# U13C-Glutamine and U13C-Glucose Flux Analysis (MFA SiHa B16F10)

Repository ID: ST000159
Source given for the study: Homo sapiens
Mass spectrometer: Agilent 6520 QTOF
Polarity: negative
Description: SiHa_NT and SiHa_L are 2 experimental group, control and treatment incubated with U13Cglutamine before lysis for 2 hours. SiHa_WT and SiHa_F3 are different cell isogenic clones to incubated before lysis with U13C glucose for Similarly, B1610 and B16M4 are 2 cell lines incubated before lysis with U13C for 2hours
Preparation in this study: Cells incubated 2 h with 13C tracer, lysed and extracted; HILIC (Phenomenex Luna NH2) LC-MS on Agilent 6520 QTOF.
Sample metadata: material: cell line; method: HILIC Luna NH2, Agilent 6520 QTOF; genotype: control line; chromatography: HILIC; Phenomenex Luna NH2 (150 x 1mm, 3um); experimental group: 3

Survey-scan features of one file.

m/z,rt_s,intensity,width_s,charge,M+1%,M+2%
136.051,254,6.1e3,60,-,-,-
377.145,254,6.0e3,55,-,-,-
88.041,255,1.9e4,107,-,-,-
167.065,255,1.8e4,60,-,-,-
149.054,255,1.3e4,65,-,-,-
61.021,256,2.4e4,84,-,-,-
871.547,258,4.6e3,24,-,-,-
833.520,259,2.6e4,19,1,55,-
859.534,259,2.3e4,21,1,55,-
890.570,259,5.7e3,32,-,-,-
808.502,259,4.9e3,19,1,43,-
199.170,259,4.0e3,33,-,-,-
836.529,260,2.6e4,19,1,47,-
810.512,260,5.3e3,20,1,48,31
74.025,261,1.1e4,66,-,-,-
835.535,261,8.0e3,45,-,-,-
302.155,262,1.7e5,45,1,7,-
720.496,262,5.8e3,39,-,-,-
807.505,262,5.1e3,16,-,-,-
248.972,263,1.2e4,223,-,-,-
885.549,264,7.2e4,25,1,59,26
301.152,264,1.0e4,44,-,-,-
283.127,265,9.3e3,6,-,-,-
838.539,265,8.7e3,37,1,43,-
891.572,265,4.0e3,27,1,64,-
862.555,266,1.9e4,43,1,46,-
296.134,266,1.2e4,52,-,-,-
244.137,266,4.1e3,21,-,-,-
864.560,267,2.2e4,39,1,46,30
212.085,268,3.9e3,16,-,-,-
861.555,269,3.1e4,46,-,-,-
269.145,272,9.5e3,40,-,-,-
406.157,274,5.2e3,84,-,-,-
405.154,278,1.4e4,98,-,-,-
255.132,281,7.5e3,43,1,14,-
116.072,284,3.9e5,67,-,-,-
118.072,285,4.6e3,27,-,-,-
198.074,285,3.9e3,68,-,-,-
350.154,286,5.7e4,35,-,-,-
351.153,286,8.1e3,36,1,28,-
117.074,287,2.6e4,67,-,-,-
344.134,288,6.5e3,49,-,-,-
171.138,290,5.5e3,41,1,13,-
271.100,291,8.6e3,68,-,-,-
317.133,291,7.0e3,9,1,23,-
303.139,291,6.4e3,23,-,-,-
847.611,291,5.6e3,33,-,-,-
465.173,294,5.4e3,53,-,-,-
790.558,296,1.8e4,45,-,-,-
317.128,297,7.6e3,35,-,-,-
792.548,297,6.1e3,48,-,-,-
791.561,299,8.3e3,42,-,-,-
147.045,302,1.9e4,46,-,-,-
164.071,303,3.3e5,45,1,10,1
816.575,305,1.2e4,48,1,48,34
157.123,307,2.4e4,42,-,-,-
192.049,307,9.8e3,41,-,-,-
390.157,309,4.5e3,34,-,-,-
129.055,310,3.5e4,51,-,-,-
334.129,310,1.6e4,46,-,-,-
389.164,310,1.4e4,35,-,-,-
746.512,311,6.6e3,39,-,-,-
688.491,312,5.4e3,37,1,45,15
493.194,314,1.7e4,28,-,-,-
204.084,314,1.4e4,39,1,12,-
356.134,314,6.7e3,37,-,-,-
764.527,314,6.7e3,46,1,52,-
715.510,314,5.3e3,45,1,42,-
148.043,315,5.7e4,57,-,-,-
323.106,315,1.1e4,52,-,-,-
229.134,315,9.7e3,49,-,-,-
309.111,316,8.7e3,50,-,-,-
203.082,317,9.5e4,39,-,-,-
714.507,318,1.1e4,42,-,-,-
307.112,319,1.3e5,51,1,19,-
333.093,319,1.2e4,45,-,-,-
484.223,319,8.2e3,114,-,-,-
283.115,321,1.2e4,71,-,-,-
615.230,321,9.4e3,41,-,-,-
239.076,333,4.3e3,97,-,-,-
370.107,347,1.5e4,46,1,22,-
61.989,348,5.7e3,51,-,-,-
114.056,353,6.8e3,65,-,-,-
343.089,354,6.3e3,77,-,-,-
804.576,356,5.2e3,55,1,53,-
722.512,361,6.0e3,57,-,-,-
749.531,366,4.7e3,51,-,-,-
130.082,373,1.3e4,10,-,-,-
748.527,373,1.0e4,50,-,-,-
762.563,382,5.4e3,33,1,51,-
389.125,387,9.4e3,49,-,-,-
600.313,389,4.8e3,79,1,36,-
353.148,397,7.2e3,113,-,-,-
371.059,399,1.2e4,26,1,24,-
172.957,401,1.6e4,122,-,-,-
154.946,404,9.9e3,116,-,-,-
792.571,404,5.2e3,56,1,47,-
316.118,410,4.0e3,58,-,-,-
572.480,412,9.1e3,37,1,41,49
821.581,421,5.6e3,60,-,-,-
406.156,423,5.6e3,82,-,-,-
536.503,425,7.7e3,41,-,-,-
202.048,425,7.4e3,37,-,-,-
285.099,427,6.8e3,231,-,-,-
383.121,427,5.7e3,32,-,-,-
939.644,428,4.2e3,42,-,-,-
596.525,429,9.1e3,40,1,49,-
818.591,430,2.9e4,63,1,51,39
242.175,432,6.5e3,21,1,18,-
465.173,433,5.0e3,74,1,43,-
834.528,438,6.1e3,32,-,-,-
160.042,439,5.8e3,19,-,-,-
193.062,439,4.3e3,16,1,17,-
192.065,440,2.3e4,22,-,-,-
327.062,440,8.0e3,53,-,-,-
478.162,441,7.2e3,54,-,-,-
117.055,446,4.0e3,59,-,-,-
883.585,448,6.6e3,60,1,53,-
844.606,450,7.3e3,75,-,-,-
176.039,454,1.4e4,34,-,-,-
732.481,454,5.8e3,30,1,55,-
836.542,456,4.6e3,44,-,-,-
180.065,468,2.0e5,70,1,10,2
146.026,468,8.0e3,40,-,-,-
163.039,469,5.8e3,69,-,-,-
716.522,475,7.4e3,51,1,50,-
760.512,476,3.3e4,34,1,48,-
786.527,476,1.5e4,35,1,48,-
742.537,476,1.1e4,52,1,50,21
190.052,476,5.5e3,29,-,-,-
178.049,481,2.1e4,36,1,14,-
271.002,483,2.7e4,65,1,8,-
166.016,483,5.7e3,26,-,-,-
771.061,486,4.6e3,36,-,-,-
499.049,487,2.6e4,38,1,16,22
417.071,487,1.3e4,4,-,-,-
624.064,487,7.4e3,30,1,19,26
124.006,488,4.4e5,54,1,4,5
265.145,488,5.2e3,64,1,15,-
521.031,489,1.1e4,49,-,-,-
749.078,489,8.1e3,27,-,-,-
874.094,489,5.1e3,26,1,31,43
249.020,490,2.9e4,46,-,-,-
265.046,490,4.7e3,32,-,-,-
812.544,490,4.5e3,59,-,-,-
286.976,492,4.4e3,63,-,-,-
203.049,494,4.3e3,39,-,-,-
181.963,512,5.2e3,35,-,-,-
775.531,520,4.0e3,54,-,-,-
774.528,527,7.6e3,53,-,-,-
794.547,528,6.4e3,93,-,-,-
325.025,537,6.4e3,53,1,34,-
700.526,538,1.2e4,55,1,44,-
726.541,542,4.9e3,82,-,-,-
118.048,545,1.2e5,57,-,-,-
74.023,547,1.7e4,60,-,-,-
441.130,549,1.2e4,98,-,-,-
247.038,551,2.3e4,88,-,-,-
218.082,551,6.5e3,40,-,-,-
443.129,551,5.6e3,99,-,-,-
274.048,551,5.3e3,81,-,-,-
249.035,552,9.8e3,81,-,-,-
265.144,554,4.8e3,66,-,-,-
221.050,556,1.9e4,70,-,-,-
255.095,556,8.8e3,39,1,12,-
345.087,556,5.7e3,86,1,19,-
389.121,556,4.3e3,95,-,-,-
442.133,557,4.3e3,99,-,-,-
331.100,558,3.9e3,38,-,-,-
215.059,560,4.6e3,10,-,-,-
788.543,561,4.2e4,60,-,-,-
223.047,562,7.4e3,73,-,-,-
174.085,562,6.2e3,42,-,-,-
131.080,563,4.7e3,36,-,-,-
145.060,565,6.7e3,42,-,-,-
189.032,566,2.6e4,41,-,-,-
155.044,566,7.5e3,38,-,-,-
790.579,567,1.2e4,53,-,-,-
789.547,568,2.0e4,62,-,-,-
261.054,568,6.1e3,80,1,20,-
215.061,571,3.9e3,18,-,-,-
814.559,572,4.3e3,67,1,55,-
208.932,573,4.6e3,41,1,17,-
792.589,573,4.4e3,51,-,-,-
221.109,576,1.2e4,46,-,-,-
367.241,579,6.1e3,90,1,31,-
816.607,579,4.3e3,45,-,-,-
258.919,580,1.1e4,25,-,-,-
791.588,580,5.4e3,51,-,-,-
780.565,581,7.0e3,76,-,-,-
330.917,581,5.9e3,26,-,-,-
312.906,581,4.0e3,26,1,28,56
955.972,585,4.6e4,38,1,21,34
270.975,587,6.0e3,19,1,19,-
219.076,589,2.8e4,47,1,8,-
216.066,589,2.2e4,49,1,15,-
273.984,589,7.5e3,23,1,13,11
309.083,589,4.0e3,16,1,32,-
312.091,590,4.5e3,14,-,-,-
286.103,590,4.4e3,11,-,-,-
